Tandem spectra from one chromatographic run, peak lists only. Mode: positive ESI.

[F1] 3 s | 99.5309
moz:55.0351, int:9; moz:56.9459, int:16; moz:60.0282, int:65; moz:70.0553, int:3; moz:78.9893, int:9; moz:80.9687, int:17; moz:83.0631, int:5; moz:97.0078, int:100

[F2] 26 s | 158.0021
moz:55.0341, int:6; moz:56.9464, int:100; moz:58.0472, int:30; moz:74.9672, int:6; moz:84.9561, int:72; moz:97.0077, int:37; moz:97.9921, int:12; moz:102.9730, int:14; moz:105.0410, int:6; moz:106.9948, int:12; moz:108.9613, int:11; moz:113.0403, int:6; moz:116.9808, int:9; moz:120.9855, int:11; moz:125.0087, int:33; moz:126.9739, int:13; moz:130.9878, int:15; moz:131.9796, int:11; moz:134.0190, int:8; moz:138.9982, int:67; moz:143.0196, int:7; moz:149.9922, int:8

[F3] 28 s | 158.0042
moz:56.9465, int:100; moz:58.0474, int:21; moz:74.9679, int:6; moz:84.9560, int:67; moz:94.9600, int:5; moz:97.0081, int:41; moz:97.9691, int:7; moz:102.9719, int:12; moz:105.0412, int:5; moz:106.9949, int:13; moz:108.9611, int:9; moz:113.0405, int:12; moz:113.9684, int:5; moz:116.9709, int:5; moz:120.9857, int:12; moz:122.0469, int:6; moz:125.0086, int:29; moz:126.9747, int:5; moz:130.9883, int:12; moz:131.9810, int:5; moz:134.0191, int:16; moz:138.9988, int:60

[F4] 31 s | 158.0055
moz:56.9464, int:100; moz:58.0478, int:28; moz:74.9678, int:4; moz:84.9564, int:63; moz:97.0079, int:25; moz:97.9925, int:8; moz:98.9843, int:4; moz:102.0933, int:4; moz:102.9722, int:8; moz:106.9949, int:8; moz:108.9611, int:8; moz:112.9739, int:4; moz:116.0074, int:5; moz:120.9862, int:13; moz:122.0470, int:4; moz:125.0086, int:21; moz:126.9744, int:6; moz:130.9876, int:15; moz:131.9809, int:7; moz:134.0191, int:10; moz:138.9986, int:53; moz:154.9716, int:4

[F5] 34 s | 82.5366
moz:69.5148, int:10; moz:71.5209, int:10; moz:77.5257, int:36; moz:80.0292, int:100; moz:81.0287, int:31; moz:82.5327, int:20

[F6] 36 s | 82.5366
moz:58.9813, int:10; moz:60.9797, int:3; moz:71.0197, int:39; moz:72.0197, int:4; moz:78.0272, int:6; moz:80.0292, int:100

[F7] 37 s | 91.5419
moz:71.0196, int:40; moz:72.0190, int:3; moz:80.0291, int:100; moz:81.0284, int:11; moz:82.0091, int:6; moz:89.0379, int:21

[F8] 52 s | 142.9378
moz:56.9463, int:27; moz:68.0374, int:3; moz:78.9919, int:4; moz:79.0120, int:9; moz:84.0773, int:7; moz:88.0207, int:79; moz:95.0169, int:2; moz:97.0290, int:100; moz:100.0338, int:5; moz:102.0146, int:9; moz:109.0505, int:2; moz:111.0425, int:9; moz:118.0397, int:8; moz:120.0286, int:18; moz:122.0246, int:3; moz:123.0206, int:3; moz:125.0084, int:2; moz:138.9981, int:4

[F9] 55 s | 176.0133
moz:62.9878, int:4; moz:72.9779, int:4; moz:78.9912, int:20; moz:88.9793, int:4; moz:97.0080, int:100; moz:106.9946, int:94; moz:110.0121, int:2; moz:116.9807, int:57; moz:120.0285, int:3; moz:123.0197, int:3; moz:125.0081, int:71; moz:128.0252, int:3; moz:130.0140, int:5; moz:134.9936, int:5; moz:143.0202, int:6; moz:148.0257, int:12; moz:153.0046, int:7; moz:158.0104, int:4

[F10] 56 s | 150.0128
moz:56.9462, int:8; moz:78.9910, int:16; moz:80.9875, int:7; moz:87.0017, int:13; moz:88.0118, int:13; moz:88.9793, int:7; moz:90.9756, int:6; moz:96.0095, int:17; moz:97.0082, int:100; moz:99.0042, int:23; moz:104.0107, int:9; moz:106.9947, int:4; moz:108.9614, int:5; moz:113.9679, int:14; moz:117.0182, int:8; moz:120.0285, int:13; moz:122.0244, int:45; moz:123.0191, int:24; moz:125.0079, int:9; moz:132.0099, int:10; moz:140.0368, int:4; moz:148.0251, int:8

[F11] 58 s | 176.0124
moz:62.9879, int:5; moz:72.9775, int:4; moz:78.9911, int:24; moz:88.9795, int:4; moz:97.0080, int:100; moz:106.9947, int:85; moz:116.9807, int:48; moz:120.0289, int:3; moz:125.0082, int:56; moz:130.0142, int:6; moz:134.9932, int:4; moz:143.0205, int:4; moz:146.0374, int:3; moz:148.0262, int:10; moz:153.0056, int:6; moz:158.0109, int:3

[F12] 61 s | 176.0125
moz:62.9878, int:4; moz:72.9775, int:5; moz:78.9911, int:25; moz:88.9793, int:4; moz:97.0080, int:100; moz:106.9946, int:88; moz:116.9807, int:53; moz:120.0286, int:3; moz:125.0082, int:55; moz:130.0141, int:5; moz:134.9934, int:4; moz:143.0202, int:3; moz:148.0260, int:10; moz:153.0053, int:5; moz:158.0106, int:3

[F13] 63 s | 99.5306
moz:55.0348, int:35; moz:58.0468, int:15; moz:60.0281, int:79; moz:64.9139, int:6; moz:97.0083, int:100

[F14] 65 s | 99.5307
moz:55.0343, int:20; moz:56.9465, int:7; moz:60.0284, int:44; moz:71.0406, int:6; moz:80.9680, int:11; moz:97.0078, int:100

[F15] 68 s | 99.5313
moz:56.9463, int:18; moz:59.0320, int:22; moz:60.0280, int:60; moz:78.9913, int:10; moz:80.9682, int:4; moz:97.0077, int:100

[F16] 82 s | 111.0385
moz:56.9464, int:100; moz:74.9676, int:5; moz:81.0654, int:2; moz:87.0012, int:12; moz:88.0213, int:5; moz:90.9449, int:3; moz:92.9848, int:5; moz:96.0099, int:16; moz:97.0291, int:10; moz:105.0173, int:4

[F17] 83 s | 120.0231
moz:56.9465, int:8; moz:60.9710, int:3; moz:78.9913, int:8; moz:84.9561, int:3; moz:88.0211, int:12; moz:95.0192, int:3; moz:97.0082, int:100; moz:102.0145, int:12; moz:115.0227, int:4; moz:118.0912, int:2

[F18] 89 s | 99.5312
moz:56.9464, int:21; moz:60.0280, int:40; moz:60.9707, int:2; moz:62.9676, int:3; moz:70.0529, int:3; moz:78.9925, int:10; moz:80.9878, int:9; moz:97.0079, int:100

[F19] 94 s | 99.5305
moz:55.0334, int:10; moz:56.9467, int:23; moz:59.0322, int:12; moz:60.0284, int:29; moz:64.9139, int:5; moz:80.9685, int:12; moz:97.0077, int:100

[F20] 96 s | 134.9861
moz:56.9464, int:100; moz:70.0546, int:2; moz:71.0196, int:14; moz:72.0187, int:5; moz:74.9673, int:7; moz:80.0290, int:71; moz:81.0291, int:8; moz:87.0392, int:3; moz:88.0209, int:4; moz:89.0375, int:34; moz:92.0419, int:9; moz:94.0451, int:12; moz:97.0079, int:4; moz:99.0040, int:2; moz:110.9989, int:3; moz:116.9703, int:7; moz:118.0402, int:3; moz:126.9740, int:3

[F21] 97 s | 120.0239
moz:56.9465, int:7; moz:58.0474, int:2; moz:60.9707, int:4; moz:78.9910, int:5; moz:88.0207, int:10; moz:97.0079, int:100; moz:102.0145, int:8; moz:115.0224, int:4; moz:118.0393, int:3

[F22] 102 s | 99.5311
moz:56.9466, int:15; moz:59.0337, int:6; moz:60.0281, int:29; moz:61.0134, int:4; moz:78.9910, int:5; moz:80.9682, int:4; moz:88.0203, int:5; moz:97.0080, int:100

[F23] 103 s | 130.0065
moz:56.9464, int:61; moz:68.9836, int:3; moz:72.9282, int:7; moz:74.9678, int:7; moz:77.9924, int:12; moz:82.9916, int:4; moz:87.0015, int:50; moz:88.0209, int:45; moz:90.9457, int:6; moz:95.0119, int:7; moz:96.0096, int:100; moz:97.0290, int:60; moz:99.0141, int:3; moz:99.9489, int:3; moz:105.0165, int:26; moz:106.0176, int:3; moz:108.9613, int:12; moz:110.0235, int:3; moz:113.9677, int:46; moz:116.9706, int:2; moz:122.9694, int:8; moz:126.9748, int:7

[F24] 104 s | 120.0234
moz:56.9466, int:8; moz:59.0557, int:2; moz:60.9713, int:4; moz:78.9913, int:7; moz:88.0210, int:9; moz:97.0079, int:100; moz:97.0288, int:11; moz:102.0140, int:9

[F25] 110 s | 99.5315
moz:46.0019, int:2; moz:56.9466, int:18; moz:60.0288, int:27; moz:71.0383, int:2; moz:78.9904, int:5; moz:88.0222, int:3; moz:97.0081, int:100

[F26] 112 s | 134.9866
moz:56.9463, int:100; moz:71.0200, int:17; moz:72.0184, int:4; moz:74.9675, int:6; moz:80.0290, int:62; moz:80.9403, int:3; moz:81.0284, int:10; moz:82.0086, int:3; moz:89.0378, int:25; moz:90.0367, int:6; moz:92.0418, int:9; moz:94.0446, int:11; moz:95.0435, int:2; moz:97.0086, int:3; moz:116.9710, int:4; moz:118.0402, int:7

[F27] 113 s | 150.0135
moz:56.9466, int:11; moz:78.9912, int:18; moz:80.9877, int:12; moz:86.0150, int:5; moz:87.0015, int:12; moz:88.0115, int:16; moz:88.9794, int:6; moz:96.0098, int:15; moz:97.0082, int:100; moz:99.0045, int:28; moz:104.0106, int:11; moz:105.0167, int:4; moz:106.9949, int:4; moz:113.9674, int:9; moz:117.0181, int:6; moz:120.0287, int:11; moz:122.0248, int:45; moz:123.0194, int:7; moz:125.0084, int:12; moz:132.0101, int:8; moz:145.0166, int:5; moz:148.0263, int:5

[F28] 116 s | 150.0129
moz:56.9465, int:14; moz:78.9911, int:19; moz:80.9877, int:11; moz:86.0147, int:6; moz:87.0014, int:10; moz:88.0113, int:13; moz:88.9794, int:9; moz:90.9756, int:5; moz:96.0095, int:14; moz:97.0081, int:100; moz:97.0292, int:8; moz:99.0044, int:29; moz:104.0107, int:15; moz:106.9948, int:5; moz:113.9672, int:8; moz:117.0183, int:5; moz:120.0283, int:11; moz:122.0244, int:48; moz:123.0192, int:6; moz:125.0081, int:11; moz:132.0093, int:9; moz:148.0254, int:7

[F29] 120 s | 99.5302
moz:56.9464, int:25; moz:58.0471, int:11; moz:60.0279, int:31; moz:80.9686, int:7; moz:88.0201, int:8; moz:97.0077, int:100

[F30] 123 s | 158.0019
moz:56.9464, int:100; moz:58.0473, int:31; moz:78.9895, int:4; moz:84.9559, int:55; moz:92.9848, int:5; moz:97.0077, int:26; moz:97.9921, int:10; moz:102.9718, int:15; moz:104.0332, int:4; moz:106.9944, int:15; moz:108.9611, int:5; moz:113.0401, int:5; moz:114.0478, int:4; moz:116.9810, int:6; moz:120.9857, int:10; moz:123.1227, int:4; moz:125.0081, int:23; moz:126.0495, int:6; moz:130.9873, int:11; moz:131.9798, int:6; moz:134.0188, int:9; moz:138.9980, int:52

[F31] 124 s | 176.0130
moz:62.9878, int:6; moz:72.9777, int:4; moz:78.9910, int:31; moz:88.9790, int:4; moz:97.0080, int:100; moz:106.9946, int:80; moz:116.9807, int:44; moz:120.0287, int:2; moz:125.0082, int:46; moz:130.0142, int:5; moz:134.9934, int:3; moz:143.0202, int:2; moz:148.0262, int:7; moz:153.0052, int:4; moz:158.0106, int:3

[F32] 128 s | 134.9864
moz:56.9464, int:100; moz:71.0197, int:20; moz:72.0186, int:4; moz:74.9675, int:5; moz:80.0289, int:49; moz:80.9393, int:4; moz:81.0279, int:11; moz:89.0375, int:24; moz:90.0383, int:3; moz:92.0422, int:8; moz:94.0449, int:16; moz:97.0084, int:3; moz:97.9911, int:2; moz:111.0262, int:3; moz:116.9704, int:8; moz:134.9833, int:3

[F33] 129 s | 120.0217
moz:56.9463, int:9; moz:59.0562, int:2; moz:60.9712, int:3; moz:78.9912, int:7; moz:88.0207, int:10; moz:97.0080, int:100; moz:102.0144, int:7; moz:115.0229, int:2

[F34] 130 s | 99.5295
moz:56.9451, int:9; moz:59.0321, int:16; moz:60.0276, int:30; moz:61.0317, int:2; moz:64.9136, int:3; moz:71.0405, int:4; moz:97.0077, int:100

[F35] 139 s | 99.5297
moz:55.0338, int:3; moz:56.9464, int:14; moz:60.0281, int:16; moz:61.0128, int:2; moz:62.9149, int:5; moz:78.9907, int:4; moz:80.9689, int:6; moz:97.0081, int:100

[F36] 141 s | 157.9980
moz:56.9463, int:100; moz:58.0477, int:23; moz:74.9675, int:5; moz:84.9558, int:79; moz:85.0624, int:4; moz:90.9455, int:5; moz:97.0079, int:32; moz:97.9921, int:11; moz:102.9720, int:15; moz:106.9948, int:16; moz:108.9614, int:8; moz:116.0072, int:5; moz:116.9810, int:12; moz:120.9856, int:22; moz:122.0463, int:6; moz:125.0079, int:32; moz:126.9743, int:8; moz:130.9878, int:16; moz:131.9812, int:5; moz:134.0191, int:19; moz:138.9983, int:64; moz:148.0264, int:5

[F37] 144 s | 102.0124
moz:55.0345, int:26; moz:58.0474, int:58; moz:60.0279, int:100; moz:61.0259, int:16; moz:80.0287, int:24; moz:89.0374, int:25; moz:100.0768, int:66

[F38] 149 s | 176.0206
moz:62.9878, int:6; moz:72.9778, int:4; moz:78.9910, int:30; moz:88.9792, int:3; moz:97.0080, int:100; moz:106.9946, int:75; moz:116.9806, int:41; moz:125.0082, int:44; moz:130.0140, int:5; moz:134.9934, int:3; moz:143.0205, int:2; moz:148.0260, int:6; moz:153.0053, int:4; moz:158.0105, int:3; moz:176.0214, int:3

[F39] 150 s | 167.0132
moz:80.9400, int:25; moz:84.9561, int:93; moz:88.0112, int:22; moz:97.0084, int:35; moz:99.0040, int:34; moz:104.0111, int:19; moz:110.0116, int:20; moz:111.9983, int:20; moz:116.9706, int:77; moz:118.0397, int:19; moz:120.9857, int:17; moz:122.0242, int:67; moz:123.0193, int:26; moz:128.0256, int:22; moz:132.0097, int:46; moz:138.9981, int:78; moz:139.9888, int:25; moz:140.0368, int:12; moz:144.9692, int:29; moz:146.0368, int:45; moz:148.0262, int:15; moz:150.0218, int:100

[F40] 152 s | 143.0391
moz:56.9463, int:60; moz:60.9918, int:3; moz:70.0025, int:9; moz:79.0122, int:33; moz:84.9558, int:2; moz:88.0209, int:100; moz:97.0293, int:37; moz:99.0042, int:4; moz:102.0144, int:5; moz:120.0287, int:7

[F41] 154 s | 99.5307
moz:45.0044, int:4; moz:56.9465, int:28; moz:59.0325, int:32; moz:60.0283, int:36; moz:69.0219, int:6; moz:78.9910, int:7; moz:80.9692, int:11; moz:88.0204, int:11; moz:97.0076, int:100

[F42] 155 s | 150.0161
moz:56.9463, int:15; moz:78.9909, int:19; moz:80.9873, int:14; moz:87.0013, int:10; moz:88.0111, int:21; moz:88.9790, int:7; moz:90.9753, int:6; moz:96.0094, int:18; moz:97.0080, int:100; moz:99.0041, int:36; moz:104.0107, int:16; moz:110.0230, int:5; moz:113.9673, int:10; moz:117.0178, int:7; moz:120.0283, int:9; moz:122.0242, int:51; moz:123.0196, int:5; moz:125.0079, int:9; moz:127.0038, int:4; moz:132.0095, int:8; moz:145.0154, int:6; moz:148.0253, int:6

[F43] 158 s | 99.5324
moz:56.9463, int:13; moz:60.0280, int:36; moz:69.0219, int:4; moz:74.0882, int:2; moz:80.9681, int:3; moz:92.9846, int:7; moz:97.0078, int:100

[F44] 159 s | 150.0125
moz:56.9465, int:12; moz:78.9910, int:19; moz:80.9873, int:10; moz:87.0012, int:12; moz:88.0110, int:20; moz:88.9790, int:10; moz:90.9751, int:6; moz:96.0093, int:20; moz:97.0079, int:100; moz:99.0041, int:35; moz:104.0109, int:16; moz:105.0165, int:4; moz:106.9942, int:7; moz:113.9673, int:10; moz:117.0186, int:5; moz:120.0285, int:11; moz:122.0242, int:46; moz:123.0187, int:7; moz:125.0074, int:12; moz:132.0096, int:10; moz:145.0158, int:5; moz:148.0253, int:6

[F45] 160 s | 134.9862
moz:56.9462, int:100; moz:70.0550, int:2; moz:71.0193, int:21; moz:74.9674, int:6; moz:80.0289, int:63; moz:81.0283, int:7; moz:89.0374, int:35; moz:90.0365, int:8; moz:92.0421, int:8; moz:94.0448, int:11; moz:97.0078, int:5; moz:98.9557, int:2; moz:103.0520, int:3; moz:111.0002, int:4; moz:116.9704, int:8; moz:118.0395, int:5; moz:126.9750, int:2

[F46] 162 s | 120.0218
moz:56.9461, int:9; moz:60.9708, int:3; moz:78.9910, int:8; moz:88.0207, int:11; moz:97.0078, int:100; moz:102.0147, int:10; moz:115.0211, int:2; moz:118.0910, int:3

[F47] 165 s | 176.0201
moz:62.9879, int:6; moz:72.9778, int:4; moz:78.9911, int:29; moz:88.9792, int:3; moz:97.0081, int:100; moz:106.9946, int:77; moz:116.9807, int:43; moz:120.0285, int:2; moz:125.0084, int:47; moz:130.0141, int:6; moz:134.9934, int:3; moz:143.0204, int:2; moz:148.0263, int:8; moz:153.0053, int:4; moz:158.0110, int:3; moz:176.0215, int:3

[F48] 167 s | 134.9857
moz:56.9464, int:100; moz:71.0197, int:14; moz:74.9679, int:6; moz:80.0288, int:56; moz:81.0283, int:8; moz:89.0375, int:23; moz:92.0419, int:14; moz:94.0444, int:6; moz:95.0436, int:2; moz:97.0285, int:5; moz:99.0044, int:3; moz:100.0273, int:4; moz:103.0531, int:2; moz:116.9710, int:7; moz:118.0387, int:4; moz:120.0282, int:2; moz:134.9834, int:2

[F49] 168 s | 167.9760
moz:78.9909, int:15; moz:80.9399, int:28; moz:84.9558, int:72; moz:88.0112, int:29; moz:97.0081, int:54; moz:99.0042, int:38; moz:104.0104, int:22; moz:110.0120, int:25; moz:111.9979, int:21; moz:116.9708, int:70; moz:118.0395, int:21; moz:122.0244, int:56; moz:123.0188, int:21; moz:125.0080, int:18; moz:128.0247, int:24; moz:132.0095, int:41; moz:138.9982, int:52; moz:139.9892, int:28; moz:144.9681, int:26; moz:146.0367, int:52; moz:148.0258, int:24; moz:150.0216, int:100

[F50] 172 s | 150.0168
moz:56.9464, int:13; moz:78.9911, int:20; moz:80.9876, int:15; moz:87.0013, int:13; moz:88.0112, int:21; moz:88.9790, int:10; moz:90.9756, int:5; moz:93.0196, int:5; moz:96.0095, int:17; moz:97.0081, int:100; moz:97.0292, int:7; moz:99.0042, int:36; moz:104.0109, int:20; moz:113.9676, int:10; moz:117.0184, int:6; moz:120.0288, int:11; moz:122.0245, int:53; moz:123.0194, int:6; moz:125.0083, int:11; moz:132.0100, int:12; moz:145.0160, int:5; moz:148.0263, int:7

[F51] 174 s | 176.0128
moz:62.9878, int:6; moz:72.9778, int:4; moz:78.9912, int:30; moz:88.9794, int:4; moz:97.0081, int:100; moz:106.9947, int:80; moz:116.9807, int:45; moz:120.0284, int:2; moz:125.0082, int:48; moz:130.0140, int:6; moz:134.9932, int:3; moz:143.0206, int:2; moz:148.0261, int:7; moz:153.0052, int:5; moz:158.0108, int:3

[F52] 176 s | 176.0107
moz:62.9879, int:5; moz:72.9779, int:4; moz:78.9911, int:29; moz:88.9793, int:4; moz:97.0080, int:100; moz:106.9947, int:80; moz:116.9808, int:44; moz:125.0083, int:47; moz:130.0143, int:6; moz:134.9934, int:4; moz:148.0258, int:7; moz:153.0050, int:4; moz:158.0105, int:3

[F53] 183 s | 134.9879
moz:56.9464, int:100; moz:71.0195, int:15; moz:74.9672, int:4; moz:80.0290, int:53; moz:81.0287, int:5; moz:82.0082, int:2; moz:89.0373, int:22; moz:92.0421, int:10; moz:94.0448, int:12; moz:97.0075, int:7; moz:116.9709, int:11; moz:118.0388, int:6; moz:126.9704, int:2

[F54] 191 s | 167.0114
moz:80.9399, int:22; moz:84.9561, int:91; moz:88.0116, int:28; moz:97.0084, int:23; moz:99.0046, int:31; moz:104.0105, int:23; moz:110.0116, int:15; moz:111.9986, int:15; moz:116.9706, int:69; moz:118.0387, int:14; moz:121.0049, int:20; moz:122.0246, int:60; moz:123.0193, int:21; moz:128.0255, int:22; moz:132.0097, int:37; moz:134.9829, int:11; moz:138.9985, int:65; moz:139.9892, int:38; moz:144.9688, int:28; moz:146.0376, int:39; moz:148.0258, int:12; moz:150.0218, int:100

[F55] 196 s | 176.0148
moz:62.9878, int:6; moz:72.9776, int:4; moz:78.9910, int:30; moz:88.9794, int:3; moz:97.0080, int:100; moz:106.9946, int:75; moz:116.9806, int:41; moz:120.0288, int:2; moz:125.0082, int:45; moz:130.0140, int:5; moz:134.9931, int:3; moz:148.0262, int:7; moz:153.0053, int:4; moz:158.0105, int:2

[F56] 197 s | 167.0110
moz:80.9400, int:26; moz:84.9559, int:100; moz:88.0112, int:25; moz:97.0080, int:24; moz:98.9565, int:20; moz:99.0041, int:37; moz:104.0107, int:23; moz:110.0114, int:15; moz:111.9986, int:21; moz:116.9707, int:61; moz:118.0398, int:20; moz:120.9858, int:20; moz:122.0243, int:75; moz:123.0184, int:21; moz:128.0246, int:23; moz:132.0103, int:52; moz:138.9980, int:70; moz:139.9893, int:31; moz:144.9685, int:25; moz:146.0373, int:33; moz:148.0264, int:17; moz:150.0215, int:91

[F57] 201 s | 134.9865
moz:56.9463, int:100; moz:60.0281, int:3; moz:71.0192, int:17; moz:72.0188, int:7; moz:74.9676, int:7; moz:79.0483, int:2; moz:80.0286, int:66; moz:81.0283, int:13; moz:82.0088, int:3; moz:88.0206, int:3; moz:89.0375, int:30; moz:90.0373, int:6; moz:92.0423, int:11; moz:94.0438, int:13; moz:97.0080, int:9; moz:97.9938, int:2; moz:111.0254, int:2; moz:116.9695, int:8; moz:118.0386, int:3

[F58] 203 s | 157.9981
moz:56.9462, int:100; moz:58.0475, int:21; moz:70.0543, int:3; moz:84.9561, int:71; moz:95.0842, int:3; moz:97.0078, int:38; moz:97.9691, int:10; moz:102.9719, int:16; moz:106.9948, int:9; moz:108.9617, int:9; moz:112.9752, int:5; moz:113.0400, int:11; moz:116.0068, int:5; moz:116.9811, int:9; moz:120.9859, int:19; moz:122.0462, int:6; moz:125.0081, int:30; moz:126.9746, int:10; moz:130.9883, int:18; moz:131.9813, int:5; moz:134.0191, int:9; moz:138.9983, int:69

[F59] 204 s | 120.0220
moz:56.9463, int:8; moz:59.0556, int:2; moz:78.9910, int:6; moz:88.0211, int:12; moz:97.0079, int:100; moz:97.0291, int:11; moz:102.0145, int:11

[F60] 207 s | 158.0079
moz:56.9464, int:100; moz:57.0520, int:5; moz:58.0473, int:25; moz:74.9676, int:7; moz:84.9560, int:66; moz:92.9857, int:4; moz:97.0082, int:32; moz:97.9916, int:9; moz:100.0292, int:4; moz:102.9720, int:14; moz:106.9944, int:10; moz:113.0394, int:13; moz:113.9676, int:6; moz:116.0044, int:5; moz:116.9809, int:10; moz:120.9854, int:15; moz:123.1219, int:8; moz:125.0078, int:29; moz:126.9742, int:6; moz:130.9875, int:16; moz:134.0181, int:8; moz:138.9978, int:71

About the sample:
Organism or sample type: Taonia atomaria
Acquired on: LCMS-qTOF
Study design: Surface metabolites of the brown alga Taonia atomaria were extracted by a brief methanol dip as part of the EMBRC-France EMPREINTES project.
Preparation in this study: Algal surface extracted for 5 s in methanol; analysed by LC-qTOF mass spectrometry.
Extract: methanol, 5 s surface dip
Material: algal surface extract
Study: Taonia atomaria EMPREINTES project
Repository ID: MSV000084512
